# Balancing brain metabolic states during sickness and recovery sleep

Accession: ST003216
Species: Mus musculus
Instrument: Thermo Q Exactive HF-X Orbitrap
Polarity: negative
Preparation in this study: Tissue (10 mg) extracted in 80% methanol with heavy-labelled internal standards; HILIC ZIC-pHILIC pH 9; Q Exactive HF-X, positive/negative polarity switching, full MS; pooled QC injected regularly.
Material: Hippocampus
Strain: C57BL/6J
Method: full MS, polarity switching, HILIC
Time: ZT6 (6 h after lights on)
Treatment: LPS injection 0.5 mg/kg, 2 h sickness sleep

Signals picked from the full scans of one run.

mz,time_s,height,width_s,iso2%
118.0409,257,4.0e5,5,-
147.0675,257,3.8e5,3,-
175.0624,257,3.7e5,6,-
131.0362,257,3.3e5,9,-
105.0457,257,3.2e5,5,-
135.0661,259,4.4e6,5,-
174.0406,260,2.4e6,8,-
294.9931,260,5.0e5,21,-
96.9695,261,2.0e6,11,-
315.0849,261,1.3e6,16,-
112.0515,262,4.8e6,15,-
285.0743,262,1.4e6,17,-
101.0607,263,4.5e6,12,-
73.0294,263,2.6e6,20,-
85.0294,263,1.7e6,7,-
121.0294,264,4.6e6,16,-
96.9773,264,4.5e5,130,-
102.0559,267,7.2e5,60,-
133.0518,267,3.3e5,5,-
138.0195,268,3.6e6,25,-
96.9695,268,1.9e6,7,-
72.9930,268,4.0e5,19,-
335.0790,269,7.2e5,26,-
143.1076,270,3.5e6,6,-
129.0920,270,2.5e6,3,-
71.0138,271,1.0e6,10,-
135.0621,271,8.8e5,11,-
121.0293,272,4.6e6,7,-
76.9700,272,6.9e5,34,-
181.0716,272,5.5e5,6,-
105.0457,272,4.4e5,10,-
131.0361,272,3.3e5,15,-
157.1232,273,5.0e6,25,-
93.0345,273,4.3e6,19,-
85.0294,273,3.4e6,12,-
69.0345,273,2.0e6,6,-
239.0398,273,1.3e6,18,-
135.0783,273,1.2e6,10,-
71.0137,273,1.2e6,9,-
155.0096,273,6.0e5,17,-
238.1276,273,3.7e5,66,-
94.9902,273,3.4e5,17,-
383.0991,273,3.4e5,12,-
278.1290,274,1.9e6,13,41
135.9449,274,1.0e6,109,-
423.1849,274,7.1e5,12,-
171.0427,274,5.9e5,8,-
177.0222,274,5.5e5,15,-
422.1885,274,4.4e5,11,-
354.1397,274,4.0e5,18,-
123.0215,274,4.0e5,12,-
238.0434,274,3.2e5,18,-
73.0294,277,2.6e6,8,-
111.0198,277,2.3e6,6,-
107.0361,277,2.1e6,4,-
132.0566,277,1.1e6,4,-
163.0623,277,8.3e5,4,-
121.0518,277,7.8e5,4,-
82.0410,277,7.0e5,4,-
145.0518,277,6.9e5,6,-
161.0625,277,6.4e5,20,-
124.0514,277,6.3e5,18,-
136.0513,277,6.1e5,4,-
148.0514,277,5.9e5,6,-
122.0358,277,5.7e5,6,-
134.0360,277,5.6e5,4,-
133.0519,277,5.2e5,10,-
130.0408,277,3.9e5,9,-
147.0675,277,3.7e5,13,-
118.0409,277,3.7e5,6,-
69.0345,278,2.4e6,13,-
271.1396,278,4.7e5,12,-
91.0295,278,3.8e5,4,-
147.0297,278,3.7e5,45,-
121.0293,279,4.3e6,6,-
85.0294,279,3.4e6,17,-
195.0872,279,4.8e5,15,-
264.1086,279,4.2e5,12,-
179.0559,280,1.3e6,21,-
181.0716,280,7.2e5,10,-
174.0406,281,2.6e6,29,-
96.9695,281,2.0e6,12,-
135.0694,281,1.5e6,15,-
135.0532,281,1.4e6,17,-
134.0488,281,1.2e6,12,-
253.1291,281,1.2e6,18,-
103.0399,281,1.1e6,22,-
135.0786,281,9.0e5,11,-
123.0215,281,5.7e5,7,-
135.0800,281,5.2e5,6,-
147.0297,281,3.4e5,26,-
372.1045,282,8.1e5,19,-
79.9573,282,6.2e5,8,-
125.9906,282,5.1e5,13,-
144.0300,282,4.3e5,39,-
83.0250,283,2.0e6,4,-
82.0410,283,8.4e5,4,-
91.0300,283,8.4e5,4,-
111.0562,283,5.6e5,4,-
133.0519,283,5.3e5,4,-
145.0518,283,5.3e5,4,-
106.9807,283,5.0e5,21,-
110.0358,283,4.7e5,4,-
163.0623,283,4.6e5,7,-
96.9773,283,4.3e5,17,-
82.0297,283,3.5e5,22,-
81.0457,283,3.4e5,4,-
123.0215,286,5.9e5,10,-
134.0488,287,8.3e5,11,-
121.0293,288,4.5e6,25,-
143.1075,288,3.5e6,97,-
255.2328,288,3.5e6,74,-
387.1214,288,1.2e6,15,-
495.1173,288,7.7e5,17,-
336.0789,288,6.1e5,29,-
279.0386,288,4.0e5,15,-
125.0025,288,3.6e5,12,-
101.0607,289,4.6e6,46,-
369.0605,289,4.5e6,19,-
157.1232,289,4.4e6,52,-
138.0194,289,3.9e6,24,-
219.1752,289,3.3e6,43,-
129.0919,289,2.7e6,100,-
96.9695,289,1.9e6,9,-
151.0398,289,1.4e6,111,-
79.9573,289,6.5e5,9,-
124.9940,289,3.9e5,18,-
306.0577,289,3.8e5,16,-
124.9891,289,3.3e5,16,-
106.0409,290,3.5e6,5,-
166.9935,290,1.1e6,43,-
112.0232,291,7.2e5,17,-
487.1316,291,6.9e5,12,-
200.0562,291,4.3e5,16,-
110.0246,292,1.3e6,17,-
454.1499,292,8.6e5,17,-
119.0348,292,5.8e5,45,-
370.0640,292,5.0e5,18,-
164.0715,293,7.1e5,9,-
112.9854,296,9.1e5,54,-
121.0518,296,4.3e5,5,-
163.0624,296,3.9e5,5,-
106.0409,297,3.9e6,6,-
73.0294,297,2.8e6,23,-
84.0090,297,1.2e6,5,-
146.0457,297,7.3e5,11,-
245.0777,297,4.8e5,19,-
174.0406,298,2.4e6,41,-
96.9695,298,1.9e6,12,-
115.0399,299,1.1e6,50,-
76.9700,299,6.4e5,24,-
315.0026,300,3.7e5,35,-
112.0515,301,1.2e6,10,-
112.9854,301,9.5e5,18,-
322.1140,301,4.7e5,44,-
134.0471,303,1.9e6,3,-
107.0362,303,1.9e6,3,-
132.0566,303,1.1e6,3,-
121.0518,303,8.5e5,3,-
148.0515,303,7.1e5,3,-
134.0359,303,5.2e5,3,-
145.0519,303,5.0e5,3,-
120.0566,303,4.9e5,6,-
133.0518,303,4.3e5,5,-
131.0362,303,4.0e5,5,-
89.0243,304,4.1e6,49,-
109.0406,304,1.6e6,5,-
83.0250,304,1.4e6,6,-
91.0301,304,6.6e5,6,-
92.0253,304,5.9e5,33,-
136.0514,304,5.7e5,5,-
82.0410,304,5.4e5,5,-
124.0515,304,5.2e5,8,-
122.0359,304,3.9e5,3,-
150.0671,304,3.6e5,5,-
346.1188,306,4.9e5,20,-
163.0622,307,7.2e5,5,-
171.0677,307,4.0e5,8,-
157.0518,307,3.5e5,7,-
177.0780,307,3.4e5,5,-
328.0450,309,4.8e6,44,-
121.0293,310,4.3e6,26,-
96.9695,310,2.0e6,45,-
111.0086,310,7.5e5,51,-
112.0515,312,1.2e6,6,-
75.0087,312,1.2e6,42,-
147.0450,312,4.2e5,16,-
193.0715,313,1.5e6,18,-
151.0399,313,1.3e6,68,-
173.0954,313,1.2e6,17,-
217.0828,313,6.9e5,43,-
146.0457,314,2.1e6,44,-
166.9935,314,1.2e6,20,-
329.0482,314,5.8e5,42,-
187.0722,315,8.2e5,9,-
112.0515,316,1.1e6,17,-
85.0294,317,1.6e6,24,-
156.0751,317,3.3e5,18,-
87.0450,319,3.8e6,33,-
111.0086,319,7.3e5,10,-
